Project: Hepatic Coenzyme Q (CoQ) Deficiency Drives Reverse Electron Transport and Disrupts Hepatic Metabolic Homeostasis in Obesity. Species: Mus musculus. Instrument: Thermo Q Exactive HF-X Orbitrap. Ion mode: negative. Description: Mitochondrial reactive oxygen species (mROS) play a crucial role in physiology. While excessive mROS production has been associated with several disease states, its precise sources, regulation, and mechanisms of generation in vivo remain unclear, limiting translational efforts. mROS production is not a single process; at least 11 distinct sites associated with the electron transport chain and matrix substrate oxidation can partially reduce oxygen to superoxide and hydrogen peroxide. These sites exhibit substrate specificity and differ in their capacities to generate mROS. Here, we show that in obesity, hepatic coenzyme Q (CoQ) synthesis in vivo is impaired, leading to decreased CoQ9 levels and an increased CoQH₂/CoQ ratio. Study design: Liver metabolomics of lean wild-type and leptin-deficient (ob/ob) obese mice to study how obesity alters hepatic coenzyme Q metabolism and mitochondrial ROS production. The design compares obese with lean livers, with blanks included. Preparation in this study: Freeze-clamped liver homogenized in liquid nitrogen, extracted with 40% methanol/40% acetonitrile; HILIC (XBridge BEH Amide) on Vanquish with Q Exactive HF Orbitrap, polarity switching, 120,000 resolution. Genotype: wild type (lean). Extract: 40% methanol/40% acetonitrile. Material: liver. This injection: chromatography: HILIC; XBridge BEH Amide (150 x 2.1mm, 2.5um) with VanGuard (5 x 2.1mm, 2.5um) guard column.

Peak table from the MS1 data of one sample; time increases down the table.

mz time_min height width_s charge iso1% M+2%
261.986 7.56 3.2e4 5 - - -
577.690 7.56 2.6e4 9 2 55 -
262.025 7.56 2.5e4 11 - - -
225.979 7.56 2.3e4 8 - - -
126.017 7.56 2.0e4 7 - - -
321.953 7.56 1.8e4 7 - - -
279.997 7.56 1.7e4 8 - - -
104.016 7.56 1.7e4 5 - - -
157.012 7.56 1.5e4 12 - - -
85.008 7.56 1.5e4 18 - - -
318.885 7.58 1.1e5 25 - - -
144.028 7.58 7.8e4 12 - - -
200.986 7.58 4.4e4 23 - - -
208.021 7.58 3.7e4 11 - - -
188.018 7.58 3.4e4 11 - - -
298.879 7.58 2.8e4 15 - - -
175.953 7.58 2.1e4 15 - - -
231.982 7.58 1.9e4 10 - - -
321.880 7.58 1.8e4 18 - - -
228.997 7.58 1.7e4 13 - - -
202.004 7.58 1.5e4 10 - - -
320.048 7.58 1.5e4 6 - - -
459.601 7.60 2.4e4 8 - - -
239.912 7.63 1.0e5 16 - - -
177.949 7.63 8.9e4 15 - - -
189.013 7.63 5.0e4 10 - - -
296.883 7.63 2.2e4 21 - - -
161.057 7.63 2.1e4 12 - - -
260.071 7.63 1.7e4 7 - - -
76.970 7.65 1.6e5 19 - - -
101.061 7.65 1.6e5 17 - - -
296.938 7.65 1.3e5 23 - - -
246.982 7.65 1.3e5 14 - - -
294.942 7.65 9.8e4 21 - - -
156.943 7.65 9.4e4 16 - - -
237.916 7.65 9.3e4 23 - - -
270.943 7.65 8.6e4 13 - - -
162.960 7.65 8.2e4 14 - - -
188.940 7.65 8.2e4 13 - - -
173.958 7.65 7.0e4 15 1 17 -
316.889 7.65 6.8e4 16 - - -
228.932 7.65 6.7e4 11 - - -
232.925 7.65 6.4e4 11 - - -
286.974 7.65 5.9e4 13 - - -
310.935 7.65 4.3e4 11 - - -
314.894 7.65 4.2e4 23 1 23 -
280.957 7.65 4.2e4 13 - - -
317.923 7.65 3.9e4 15 - - -
346.929 7.65 3.5e4 13 - - -
235.920 7.65 3.2e4 21 - - -
328.985 7.65 3.1e4 13 - - -
376.856 7.65 3.1e4 14 - - -
378.852 7.65 2.8e4 18 1 24 56
294.904 7.65 2.6e4 10 - - -
301.908 7.65 2.6e4 14 - - -
368.977 7.65 2.3e4 7 - - -
386.922 7.65 2.3e4 10 - - -
140.987 7.65 2.2e4 24 - - -
220.945 7.65 2.2e4 13 - - -
319.918 7.65 2.2e4 11 - - -
256.923 7.65 2.1e4 25 - - -
304.918 7.65 2.0e4 13 - - -
254.961 7.65 2.0e4 10 - - -
374.861 7.65 2.0e4 21 - - -
299.912 7.65 2.0e4 18 - - -
376.907 7.65 1.9e4 10 - - -
239.945 7.65 1.9e4 12 - - -
146.966 7.65 1.8e4 6 - - -
370.890 7.65 1.7e4 7 - - -
178.980 7.65 1.6e4 32 - - -
404.971 7.65 1.6e4 10 - - -
292.946 7.65 1.5e4 10 - - -
202.072 7.67 4.2e4 15 - - -
338.999 7.67 3.3e4 14 - - -
146.909 7.67 1.9e4 56 - - -
134.973 7.67 1.6e4 56 - - -
294.888 7.69 1.7e4 22 - - -
78.959 7.72 2.2e4 5 - - -
260.953 7.74 5.6e4 26 - - -
358.027 7.74 3.5e4 11 - - -
198.990 7.74 3.3e4 18 - - -
400.037 7.74 2.6e4 10 - - -
423.998 7.74 1.7e4 10 - - -
383.115 7.76 1.5e5 11 1 13 -
318.034 7.76 1.4e5 10 1 8 -
378.055 7.76 9.3e4 10 - - -
78.959 7.76 7.7e4 6 - - -
140.012 7.76 7.3e4 7 - - -
556.166 7.76 5.9e4 7 - - -
533.090 7.76 5.3e4 6 - - -
473.069 7.76 5.1e4 7 - - -
311.947 7.76 4.8e4 7 - - -
469.983 7.76 4.4e4 6 - - -
392.006 7.76 4.3e4 7 - - -
313.945 7.76 4.1e4 7 - - -
430.062 7.76 3.5e4 6 - - -
341.995 7.76 3.5e4 11 - - -
394.020 7.76 2.9e4 9 - - -
495.050 7.76 2.8e4 7 - - -
192.986 7.76 2.6e4 12 - - -
182.922 7.76 2.6e4 25 - - -
238.878 7.76 2.5e4 89 - - -
390.010 7.76 2.5e4 7 - - -
555.072 7.76 1.8e4 7 - - -
408.092 7.78 1.7e5 7 - - -
376.137 7.78 1.6e5 8 1 13 -
430.074 7.78 1.4e5 8 1 16 -
388.014 7.78 1.1e5 7 - - -
372.038 7.78 6.1e4 8 - - -
312.017 7.78 5.9e4 9 - - -
152.996 7.78 5.1e4 10 - - -
215.046 7.78 4.9e4 8 - - -
688.126 7.78 4.6e4 6 - - -
666.143 7.78 3.6e4 6 - - -
667.111 7.78 2.7e4 6 - - -
276.023 7.78 1.8e4 10 - - -
460.058 7.78 1.5e4 8 - - -
275.039 7.81 1.7e5 11 1 11 -
175.025 7.81 1.3e5 14 - - -
128.036 7.81 9.9e4 12 - - -
409.060 7.81 7.7e4 8 - - -
144.067 7.81 7.0e4 11 - - -
101.025 7.81 4.9e4 27 - - -
170.046 7.81 4.4e4 12 - - -
163.025 7.81 4.3e4 15 - - -
354.943 7.81 2.9e4 13 - - -
290.934 7.81 2.9e4 12 - - -
303.851 7.81 2.7e4 11 - - -
278.013 7.81 2.6e4 16 - - -
117.065 7.81 2.5e4 13 - - -
535.152 7.81 2.5e4 9 - - -
354.058 7.81 2.5e4 7 - - -
512.077 7.81 2.4e4 8 - - -
270.006 7.81 2.4e4 7 - - -
116.973 7.81 2.4e4 7 - - -
351.025 7.81 1.9e4 9 - - -
95.014 7.81 1.7e4 12 - - -
149.046 7.81 1.6e4 11 - - -
117.043 7.83 7.0e4 10 - - -
372.954 7.83 5.6e4 13 - - -
215.018 7.83 4.5e4 11 - - -
210.039 7.83 2.8e4 14 - - -
236.880 7.83 2.6e4 58 - - -
305.849 7.83 2.3e4 12 - - -
157.014 7.83 2.3e4 11 - - -
333.045 7.83 1.9e4 7 - - -
376.040 7.83 1.8e4 7 - - -
206.989 7.83 1.7e4 5 - - -
292.932 7.83 1.6e4 11 - - -
102.056 7.83 1.6e4 18 - - -
133.014 7.85 1.9e5 16 - - -
154.997 7.85 5.6e4 10 - - -
72.993 7.85 4.7e4 15 - - -
357.042 7.85 3.4e4 10 - - -
193.085 7.85 2.5e4 14 - - -
356.939 7.85 1.8e4 13 - - -
192.888 7.85 1.8e4 11 - - -
193.182 7.85 1.7e4 13 - - -
294.976 7.88 3.6e4 12 - - -
290.985 7.88 1.6e4 8 - - -
127.002 7.88 1.5e4 21 - - -
139.002 7.90 1.4e5 12 - - -
221.005 7.90 1.0e5 10 - - -
218.913 7.90 3.4e4 13 - - -
199.023 7.90 3.0e4 12 - - -
182.922 7.90 2.5e4 14 - - -
260.997 7.90 2.4e4 8 - - -
374.950 7.90 2.4e4 13 - - -
296.972 7.90 2.0e4 13 - - -
303.008 7.90 1.8e4 6 - - -
296.991 7.90 1.8e4 7 - - -
244.966 7.90 1.8e4 6 - - -
216.945 7.90 1.7e4 24 - - -
359.120 7.92 8.7e4 7 - - -
320.093 7.92 8.7e4 10 1 14 -
261.060 7.92 6.8e4 8 - - -
215.033 7.92 5.2e4 7 - - -
201.038 7.92 2.6e4 8 - - -
125.025 7.92 2.1e4 8 - - -
343.063 7.92 2.0e4 6 - - -
326.969 7.92 1.8e4 6 - - -
221.013 7.92 1.8e4 7 - - -
283.042 7.92 1.7e4 7 - - -
342.075 7.92 1.6e4 7 - - -
363.099 7.94 2.4e4 12 - - -
217.030 7.94 1.7e4 9 - - -
146.046 7.97 1.3e5 10 - - -
181.917 7.97 3.0e4 6 - - -
246.099 7.97 1.6e4 13 - - -
168.028 7.97 1.5e4 9 - - -
174.089 8.00 1.7e5 9 1 6 -
131.083 8.00 1.3e5 9 - - -
286.974 8.00 6.4e4 23 - - -
322.968 8.00 5.6e4 26 - - -
328.985 8.00 3.6e4 23 - - -
113.036 8.00 3.4e4 12 - - -
294.904 8.00 3.2e4 22 - - -
386.922 8.00 2.6e4 22 - - -
198.954 8.00 2.5e4 29 - - -
428.932 8.00 2.2e4 23 - - -
